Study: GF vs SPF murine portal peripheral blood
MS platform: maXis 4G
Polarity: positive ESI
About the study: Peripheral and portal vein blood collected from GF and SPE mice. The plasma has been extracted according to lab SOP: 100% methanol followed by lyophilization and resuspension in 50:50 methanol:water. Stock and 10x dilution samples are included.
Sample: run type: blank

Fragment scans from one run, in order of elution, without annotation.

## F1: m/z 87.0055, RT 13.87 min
     peak   Ion m/z Abundance
        1   77.9995     21.47
        2   81.9400      7.60
        3   83.9850      6.93
        4   84.0160     38.26
        5   84.0536      3.80
        6   84.0784      6.49
        7   87.0047    100.00

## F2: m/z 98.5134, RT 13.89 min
     peak   Ion m/z Abundance
        1   77.9989     13.46
        2   82.9983      3.48
        3   87.0057     85.94
        4   88.0058      5.50
        5   89.9657      2.86
        6   95.0124      3.17
        7   96.0102    100.00
        8   96.0636      2.42
        9   97.0101      3.30

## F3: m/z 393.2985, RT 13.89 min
     peak   Ion m/z Abundance
        1  215.8141     10.33
        2  235.8905     11.14
        3  267.8936     10.60
        4  283.9796     12.23
        5  303.3636     10.33
        6  310.3547     12.50
        7  311.9448     13.59
        8  317.9468     10.60
        9  319.9179     12.50
       10  320.8249     11.96
       11  338.0017     12.50
       12  338.9920     10.87
       13  340.3874     11.41
       14  393.2975    100.00

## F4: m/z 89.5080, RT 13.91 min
     peak   Ion m/z Abundance
        1   77.9999     14.06
        2   82.9976      4.45
        3   86.0083      4.01
        4   87.0053    100.00

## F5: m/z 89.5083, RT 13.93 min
     peak   Ion m/z Abundance
        1   78.0001     10.35
        2   82.9974      4.43
        3   86.0074      4.19
        4   87.0054    100.00

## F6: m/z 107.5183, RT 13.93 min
     peak   Ion m/z Abundance
        1   75.0101     22.45
        2   81.9992      9.97
        3   84.0163     20.20
        4   86.0079    100.00
        5   87.0055     43.14
        6   93.0225     73.05
        7   94.0225     11.72
        8   95.0114      8.98
        9   96.0104     46.88
       10   98.0152      9.72
       11   99.0123      8.98
       12  100.0795      8.98
       13  102.0266     12.72
       14  105.9358      9.72

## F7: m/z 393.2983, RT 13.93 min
     peak   Ion m/z Abundance
        1   85.1018     23.24
        2  149.0239     19.51
        3  182.9523     23.66
        4  278.9219     17.85
        5  303.2016     24.90
        6  314.8616     21.17
        7  316.8347     18.68
        8  318.0719     20.75
        9  320.9366     20.34
       10  327.9243     19.92
       11  344.9159     19.92
       12  347.1863     30.30
       13  371.8851     21.58
       14  393.2964    100.00

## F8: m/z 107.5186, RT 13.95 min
     peak   Ion m/z Abundance
        1   77.0054     21.36
        2   78.0010     15.14
        3   81.0717     11.87
        4   82.9790     12.46
        5   84.0153     10.09
        6   85.0095     10.09
        7   86.0083     60.25
        8   87.0060     30.86
        9   89.9419     13.65
       10   93.0224    100.00
       11   94.0163     12.16
       12   95.0121     39.48
       13   96.0101     44.21
       14   97.0165     13.65

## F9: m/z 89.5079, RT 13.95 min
     peak   Ion m/z Abundance
        1   78.0003     13.50
        2   82.9972      6.91
        3   86.0087      6.20
        4   87.0054    100.00
        5   88.0058      2.94

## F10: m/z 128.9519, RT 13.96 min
     peak   Ion m/z Abundance
        1   86.0195      3.03
        2   88.9089      5.25
        3   88.9716      3.77
        4   89.9431      3.10
        5   90.9502      5.17
        6   96.9615      3.70
        7   97.0091      4.29
        8  100.9339      5.47
        9  105.0279      2.96
       10  105.0442      2.96
       11  118.9433      4.29
       12  119.0170     10.42
       13  119.9672      4.29
       14  128.9516    100.00

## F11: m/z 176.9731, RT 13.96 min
     peak   Ion m/z Abundance
        1  115.9468     20.72
        2  121.0367     17.93
        3  128.9545     34.67
        4  131.0019    100.00
        5  131.9525     17.53
        6  135.9470     50.98
        7  137.0173     32.67
        8  140.9502     19.52
        9  146.9608     53.37
       10  149.0119     78.47
       11  152.9710     17.13
       12  154.9914     17.53
       13  167.0262     56.98
       14  176.9747     39.45

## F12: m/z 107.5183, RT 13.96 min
     peak   Ion m/z Abundance
        1   77.0005      9.97
        2   80.9284     13.06
        3   82.9826     13.06
        4   82.9997     14.43
        5   84.0160     62.21
        6   86.0065     76.61
        7   87.0048     41.58
        8   88.9331     21.30
        9   90.9491     21.66
       10   90.9691     12.72
       11   93.0218    100.00
       12   95.0121     37.79
       13   96.0102     63.23
       14   97.0067     11.68

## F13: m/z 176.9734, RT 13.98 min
     peak   Ion m/z Abundance
        1   89.9651     15.87
        2  101.9957     19.04
        3  104.0129     15.87
        4  128.9539    100.00
        5  131.0026     98.83
        6  146.9645     15.87
        7  149.0143     34.13
        8  150.0134     40.09
        9  153.9390     15.87
       10  153.9727     21.42
       11  164.9853     22.62
       12  165.9805     25.00
       13  167.0248     31.35
       14  168.0137     16.66

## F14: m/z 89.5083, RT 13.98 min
     peak   Ion m/z Abundance
        1   78.0003     10.49
        2   82.9987      3.58
        3   86.0084      4.56
        4   87.0056    100.00

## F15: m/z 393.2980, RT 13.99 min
     peak   Ion m/z Abundance
        1  197.8906      9.27
        2  251.8129      8.19
        3  254.2728      9.05
        4  283.8733      8.62
        5  329.3759     10.13
        6  338.8770     13.79
        7  340.3762      8.40
        8  345.8762     11.64
        9  347.1914      8.40
       10  358.0096      9.05
       11  358.8318     10.13
       12  362.0118      8.19
       13  376.3279      8.40
       14  393.2980    100.00

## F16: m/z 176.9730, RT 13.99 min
     peak   Ion m/z Abundance
        1  121.9962      8.52
        2  128.9531     56.59
        3  131.0006     51.12
        4  131.9747      8.32
        5  146.9616     18.25
        6  149.0129    100.00
        7  150.0201     24.34
        8  154.9677      8.92
        9  158.9632     52.15
       10  163.9577     10.35
       11  164.9784     10.35
       12  166.9689      8.92
       13  167.0227     46.04
       14  176.9744     47.88

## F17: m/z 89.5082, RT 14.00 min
     peak   Ion m/z Abundance
        1   77.9997      9.42
        2   82.9966      2.82
        3   86.0069      4.12
        4   87.0055    100.00

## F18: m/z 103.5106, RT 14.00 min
     peak   Ion m/z Abundance
        1   77.0169     17.49
        2   77.0408      8.45
        3   79.0215     27.98
        4   84.9374     12.54
        5   88.0252    100.00
        6   90.0218     39.36
        7   90.9474     18.08
        8   93.0204     13.12
        9   97.0298     53.08
       10   99.0244      4.96
       11  100.0371     13.99

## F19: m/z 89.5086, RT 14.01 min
     peak   Ion m/z Abundance
        1   78.0004     17.97
        2   82.9976      3.67
        3   86.0080      3.07
        4   87.0054    100.00
        5   88.0061      2.11

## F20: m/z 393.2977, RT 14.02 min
     peak   Ion m/z Abundance
        1  224.8629      8.63
        2  264.1677     10.79
        3  265.9003      8.28
        4  265.9716      8.81
        5  302.9218      8.81
        6  325.2773      8.28
        7  329.1798      9.53
        8  360.8825      8.99
        9  361.9956      8.63
       10  364.8713      8.28
       11  366.8389      8.63
       12  379.9377     10.61
       13  387.2902      9.17
       14  393.2956    100.00

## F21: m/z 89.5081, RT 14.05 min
     peak   Ion m/z Abundance
        1   77.9999     14.23
        2   86.0079      8.84
        3   87.0054    100.00

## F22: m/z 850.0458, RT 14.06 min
     peak   Ion m/z Abundance
        1  228.9077      4.85
        2  289.9450      7.63
        3  328.9679      4.76
        4  431.9429      4.49
        5  451.9593      7.09
        6  543.9489      4.67
        7  543.9911      4.31
        8  622.0303      8.35
        9  676.9971      4.67
       10  704.3162      4.49
       11  707.0042      5.03
       12  807.9984    100.00
       13  809.0023     16.33
       14  850.0555     14.64

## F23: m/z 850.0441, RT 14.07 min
     peak   Ion m/z Abundance
        1  149.0623      5.69
        2  226.9165      7.23
        3  227.9236      8.06
        4  247.9375      5.92
        5  340.9182      5.33
        6  451.9449      5.57
        7  545.9567      6.40
        8  566.1632      5.92
        9  583.9610      7.58
       10  635.9515      5.69
       11  675.9750     12.08
       12  807.9999    100.00
       13  809.0021     20.74
       14  811.0095      5.21

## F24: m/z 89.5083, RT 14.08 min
     peak   Ion m/z Abundance
        1   77.9999     16.15
        2   82.9983      4.46
        3   86.0081     10.35
        4   87.0052    100.00
        5   88.0048      3.63

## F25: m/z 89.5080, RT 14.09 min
     peak   Ion m/z Abundance
        1   78.0005     22.25
        2   82.9986      3.79
        3   86.0091      3.81
        4   87.0055    100.00

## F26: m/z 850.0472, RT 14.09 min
     peak   Ion m/z Abundance
        1  181.0433      6.30
        2  227.9265      7.66
        3  242.9347      6.01
        4  245.0623      7.51
        5  320.9160      9.46
        6  328.9695      5.55
        7  367.6625      5.55
        8  436.9456      5.71
        9  452.7361      7.06
       10  675.0504      6.60
       11  748.6776      6.30
       12  807.9965    100.00
       13  808.9969     12.61
       14  850.0500     17.87

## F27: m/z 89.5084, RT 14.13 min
     peak   Ion m/z Abundance
        1   78.0004     18.42
        2   79.0197      7.07
        3   82.9962      5.07
        4   87.0053    100.00

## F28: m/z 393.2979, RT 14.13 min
     peak   Ion m/z Abundance
        1  192.9104      7.10
        2  203.8650      8.25
        3  213.0004      7.48
        4  253.8888      8.64
        5  270.9004      7.48
        6  292.9091      9.59
        7  299.1171      7.68
        8  307.1359      8.83
        9  317.8932      8.45
       10  330.1657      7.48
       11  332.8665      7.48
       12  370.2167     12.09
       13  390.8757      8.06
       14  393.2978    100.00

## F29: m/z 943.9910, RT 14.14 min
     peak   Ion m/z Abundance
        1  319.0804     13.35
        2  455.2600     22.67
        3  458.3283     15.38
        4  572.8395     13.77
        5  622.0316     32.40
        6  674.3249     13.77
        7  744.7177     15.38
        8  758.5121     15.78
        9  771.0157     14.98
       10  779.1589     14.98
       11  785.7238     13.77
       12  790.5205     13.35
       13  805.4796     14.98
       14  943.9819    100.00

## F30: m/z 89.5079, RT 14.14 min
     peak   Ion m/z Abundance
        1   78.0008     11.64
        2   79.0201      2.47
        3   82.9966      4.31
        4   86.0077      4.07
        5   87.0056    100.00
        6   88.0038      5.49

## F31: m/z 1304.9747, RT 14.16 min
     peak   Ion m/z Abundance
        1  255.0053     12.38
        2  330.9091     12.13
        3  372.8927     13.87
        4  582.0114     42.58
        5  583.0616     13.87
        6  602.0302     22.52
        7  681.9647     22.52
        8  683.9525     16.09
        9  701.9580    100.00
       10  703.9620     67.09
       11  704.9500     13.87
       12 1002.8866     12.13
       13 1087.5649     13.12
       14 1304.9725     53.71

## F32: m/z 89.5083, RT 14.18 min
     peak   Ion m/z Abundance
        1   78.0005     14.55
        2   87.0054    100.00
        3   88.0061      2.32

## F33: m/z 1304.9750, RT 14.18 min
     peak   Ion m/z Abundance
        1  129.0539     16.09
        2  582.0189     48.27
        3  602.0423     12.07
        4  619.9164     12.34
        5  681.9484     15.55
        6  683.9297     11.80
        7  683.9955     13.67
        8  685.9596     29.49
        9  701.9546    100.00
       10  702.9603     35.40
       11  703.9537     62.45
       12  704.9671     15.01
       13  711.9600     13.67
       14 1304.9662     74.80

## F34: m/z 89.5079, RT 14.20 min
     peak   Ion m/z Abundance
        1   78.0012      9.61
        2   81.9363      2.24
        3   86.0072      3.25
        4   87.0056    100.00

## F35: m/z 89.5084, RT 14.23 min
     peak   Ion m/z Abundance
        1   78.0008     14.11
        2   79.0205      3.21
        3   82.9963      2.41
        4   86.0059      4.13
        5   87.0055    100.00

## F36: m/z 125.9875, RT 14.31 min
     peak   Ion m/z Abundance
        1   82.9409      3.46
        2   84.0202     10.05
        3   84.0521      4.43
        4   84.9613    100.00
        5   89.9398      5.30
        6   97.9341      3.67
        7   98.0002      3.57
        8   99.0037      4.32
        9  102.9695      5.73
       10  107.0198      5.51
       11  107.0856      5.51
       12  107.9555      4.32
       13  109.0312     11.89
       14  113.9664      5.51

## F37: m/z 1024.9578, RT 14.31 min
     peak   Ion m/z Abundance
        1  228.9429      9.29
        2  285.0948     11.72
        3  320.9119     11.06
        4  595.0045     10.62
        5  665.6887      9.95
        6  761.5663      9.29
        7  789.9955     14.38
        8  813.2305      9.74
        9  983.9349     12.39
       10 1001.9473    100.00
       11 1002.9478     14.16
       12 1003.9429     30.54
       13 1004.9415     13.05
       14 1024.9500     63.72

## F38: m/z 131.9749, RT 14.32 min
     peak   Ion m/z Abundance
        1   84.9603     17.91
        2   85.9490      8.88
        3   88.0135      9.90
        4   89.9404      8.73
        5   90.9491     19.51
        6  100.9440      8.44
        7  104.0106     18.05
        8  107.9520     19.65
        9  112.0295     14.99
       10  113.9656    100.00
       11  121.0355     16.88
       12  121.9666     85.45
       13  128.9510     11.94
       14  131.9744     74.66

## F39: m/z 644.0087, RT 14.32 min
     peak   Ion m/z Abundance
        1  189.0422     10.57
        2  222.9547     12.19
        3  234.0334     10.84
        4  261.7989      8.13
        5  290.8005     11.65
        6  372.7687     13.01
        7  378.8375      8.13
        8  462.3069     12.19
        9  483.8023      9.22
       10  509.3801     11.38
       11  575.7356      8.67
       12  604.3906     14.09
       13  622.0394      8.40
       14  644.0109    100.00

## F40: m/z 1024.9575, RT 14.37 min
     peak   Ion m/z Abundance
        1  182.0261     13.39
        2  597.7913     13.10
        3  638.2734     12.79
        4  662.1341     13.70
        5  677.9840     12.20
        6  849.2538     13.10
        7  855.7959     14.28
        8  893.0073     17.55
        9  921.9989     16.66
       10  983.9267     18.15
       11 1001.9377    100.00
       12 1002.9291     18.46
       13 1003.9289     27.39
       14 1024.9635     57.42

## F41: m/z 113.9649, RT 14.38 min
     peak   Ion m/z Abundance
        1   83.0623      4.21
        2   86.9384      2.73
        3   88.9453      3.58
        4   90.9489     46.48
        5   91.0041      2.65
        6   95.0128      2.41
        7   96.0151      3.50
        8   97.0130      3.12
        9  100.9416      3.66
       10  103.0101      3.89
       11  106.9633      2.88
       12  108.9609      9.03
       13  112.0304      5.06
       14  113.9646    100.00

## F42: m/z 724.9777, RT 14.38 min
     peak   Ion m/z Abundance
        1  127.9879     11.90
        2  257.0133     11.11
        3  308.8794     11.38
        4  391.8870     11.38
        5  489.9384     11.38
        6  517.9932     20.63
        7  582.0142     33.06
        8  602.0258     23.28
        9  637.1937     12.17
       10  637.9688     14.03
       11  701.9590    100.00
       12  702.9699     11.64
       13  703.9565     66.65
       14  724.9810     50.24

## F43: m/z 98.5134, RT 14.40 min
     peak   Ion m/z Abundance
        1   78.0001     19.27
        2   82.9967      3.41
        3   86.0084      7.40
        4   87.0050    100.00
        5   87.9456      2.34
        6   90.9482      7.71
        7   95.0137     10.11
        8   96.0109     84.72
        9   97.0092      9.04

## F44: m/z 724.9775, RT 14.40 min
     peak   Ion m/z Abundance
        1  106.0699     10.86
        2  517.9937      9.45
        3  575.9393      9.45
        4  582.0192     30.79
        5  587.4232      9.45
        6  602.0053      9.86
        7  622.0331     11.47
        8  665.9302     11.07
        9  681.9442     21.13
       10  701.9568    100.00
       11  702.9728     13.88
       12  703.9600     38.23
       13  713.9896     13.68
       14  724.9758     75.05

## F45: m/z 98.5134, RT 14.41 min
     peak   Ion m/z Abundance
        1   78.0006     11.71
        2   82.9976      5.80
        3   84.0138      2.51
        4   85.9658      2.02
        5   86.0094      2.02
        6   87.0055    100.00
        7   88.0075      6.49
        8   95.0116      2.41
        9   95.0321      2.07
       10   96.0104     75.63
       11   97.0110      4.77

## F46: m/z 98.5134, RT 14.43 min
     peak   Ion m/z Abundance
        1   77.9982      7.78
        2   78.9995      2.11
        3   82.9987      8.12
        4   87.0053    100.00
        5   88.0028      2.75
        6   88.0273      4.14
        7   90.9472      2.49
        8   95.0130      4.94
        9   95.9514      2.16
       10   95.9893      2.03
       11   96.0106     90.43
       12   97.0106      8.03

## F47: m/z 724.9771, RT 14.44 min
     peak   Ion m/z Abundance
        1  292.8958      9.66
        2  393.9883     10.46
        3  477.9816     12.82
        4  478.8996     12.82
        5  517.9964     14.99
        6  582.0178     38.87
        7  597.3392      9.86
        8  681.9613     13.22
        9  683.9548     14.60
       10  701.9604    100.00
       11  702.9789     12.43
       12  703.9520     46.56
       13  704.9706     17.16
       14  724.9812     73.00

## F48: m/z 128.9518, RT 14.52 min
     peak   Ion m/z Abundance
        1   83.0472      4.36
        2   84.0810      8.59
        3   88.9521      7.51
        4   88.9688      5.45
        5   90.9482      9.32
        6  100.9366      4.84
        7  105.0298      5.45
        8  111.0470      4.72
        9  111.9859      4.72
       10  112.0309      5.45
       11  114.0261      5.21
       12  117.0056      6.66
       13  125.9619      4.48
       14  128.9518    100.00

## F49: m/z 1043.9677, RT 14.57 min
     peak   Ion m/z Abundance
        1  112.0750     13.44
        2  122.0584     21.31
        3  165.0931     12.79
        4  176.9828     13.77
        5  247.9333     13.11
        6  526.6376     12.46
        7  660.2558     14.10
        8  890.1291     13.44
        9 1001.9393     51.81
       10 1002.9468     19.02
       11 1003.9698     36.40
       12 1004.9506     16.06
       13 1039.9211     14.10
       14 1043.9607    100.00

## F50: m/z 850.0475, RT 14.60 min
     peak   Ion m/z Abundance
        1  227.9262      5.87
        2  243.9431      5.98
        3  245.9376      5.52
        4  299.9268      9.63
        5  451.9583      9.98
        6  557.4698      5.63
        7  563.9682     12.92
        8  582.0124      6.10
        9  655.9726      9.63
       10  702.0594      5.75
       11  807.9990    100.00
       12  809.0189      8.33
       13  822.8655      5.87
       14  850.0502     24.18

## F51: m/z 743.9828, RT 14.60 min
     peak   Ion m/z Abundance
        1  125.9947     16.97
        2  363.2268     20.64
        3  374.8713     25.68
        4  431.8937     22.94
        5  479.0038     18.81
        6  513.1573     22.94
        7  517.9884     21.11
        8  562.0095     23.39
        9  583.0345     17.90
       10  658.7906     22.02
       11  683.9568     30.27
       12  701.9692     99.07
       13  703.9601     51.86
       14  743.9837    100.00

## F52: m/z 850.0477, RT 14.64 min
     peak   Ion m/z Abundance
        1  229.8537      7.57
        2  245.9457      6.49
        3  288.0043      7.84
        4  299.9229      8.11
        5  473.9483      6.49
        6  523.9506      5.81
        7  675.9718     12.30
        8  689.7396      6.62
        9  701.9561      7.97
       10  807.9966    100.00
       11  809.0092     24.06
       12  810.0568      6.89
       13  845.8773      5.68
       14  850.0426     11.08

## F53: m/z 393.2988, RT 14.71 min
     peak   Ion m/z Abundance
        1  177.0499      8.42
        2  219.1067      9.24
        3  223.8087      8.42
        4  234.0113      7.80
        5  248.8993      8.22
        6  311.1650     13.34
        7  324.8697      9.45
        8  329.1734      8.22
        9  347.1770      9.24
       10  350.4324      8.62
       11  355.8483      8.22
       12  370.2001     10.47
       13  381.7401      8.01
       14  393.2966    100.00

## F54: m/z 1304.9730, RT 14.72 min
     peak   Ion m/z Abundance
        1  538.0079      7.10
        2  575.9197      6.45
        3  582.0161     17.85
        4  602.0257     14.29
        5  663.9367     10.75
        6  681.9564     13.37
        7  683.9529     17.38
        8  685.9621      9.63
        9  701.9598    100.00
       10  702.9756     11.49
       11  703.9623     38.70
       12  704.9578      7.95
       13  711.9572      6.92
       14 1304.9706     56.93

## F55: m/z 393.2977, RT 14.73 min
     peak   Ion m/z Abundance
        1  146.9709     19.37
        2  166.9520     15.94
        3  217.8599     14.06
        4  218.8597     16.25
        5  263.0924     12.50
        6  285.1858     14.06
        7  327.1639     23.12
        8  329.1731     22.19
        9  332.8581     15.94
       10  338.3660     13.44
       11  346.1623     18.13
       12  365.1970     16.87
       13  370.2097     20.00
       14  393.2965    100.00

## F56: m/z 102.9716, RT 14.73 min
     peak   Ion m/z Abundance
        1   79.0199     23.02
        2   81.0149      3.87
        3   82.0211      4.70
        4   84.9602     10.59
        5   88.0246    100.00
        6   88.0857      4.24
        7   90.0229      3.50
        8   97.0301     31.30
        9   99.0266      7.73

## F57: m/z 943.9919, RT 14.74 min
     peak   Ion m/z Abundance
        1  154.0164     10.99
        2  180.9171      9.30
        3  201.8627     10.42
        4  332.9491     11.55
        5  408.3580     10.71
        6  491.1988      9.30
        7  595.6367      9.30
        8  596.1671      9.30
        9  635.2281      9.58
       10  647.6414     12.12
       11  680.2817     12.12
       12  722.7648     10.42
       13  742.7940     11.55
       14  943.9932    100.00

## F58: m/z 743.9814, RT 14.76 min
     peak   Ion m/z Abundance
        1  115.9656     15.31
        2  289.9196     17.80
        3  289.9439     14.94
        4  432.9694     14.23
        5  497.9830     15.66
        6  557.9117     14.23
        7  582.0430     20.64
        8  598.8603     19.93
        9  619.9410     17.43
       10  622.0288     14.59
       11  681.9476     23.13
       12  701.9564    100.00
       13  703.9506     25.98
       14  743.9772     91.46

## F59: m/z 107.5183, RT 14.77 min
     peak   Ion m/z Abundance
        1   76.9997      4.25
        2   84.0174     18.44
        3   84.9629     13.48
        4   88.9074      6.03
        5   88.9330    100.00
        6   89.0659     19.86
        7   93.0215     43.26
        8   93.0378     11.70
        9   96.0097     33.69
       10   97.0091     14.18
       11  105.0344     18.44
       12  106.0109     13.83

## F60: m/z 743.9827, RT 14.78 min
     peak   Ion m/z Abundance
        1  305.8013     10.60
        2  329.9565     12.15
        3  379.7373     11.88
        4  410.9350     10.85
        5  415.6680     12.40
        6  424.6735     11.63
        7  517.9607     14.21
        8  562.7952     13.44
        9  563.6874     11.88
       10  582.0162     29.71
       11  602.0178     11.11
       12  701.9620    100.00
       13  703.9755     11.37
       14  743.9890     42.11
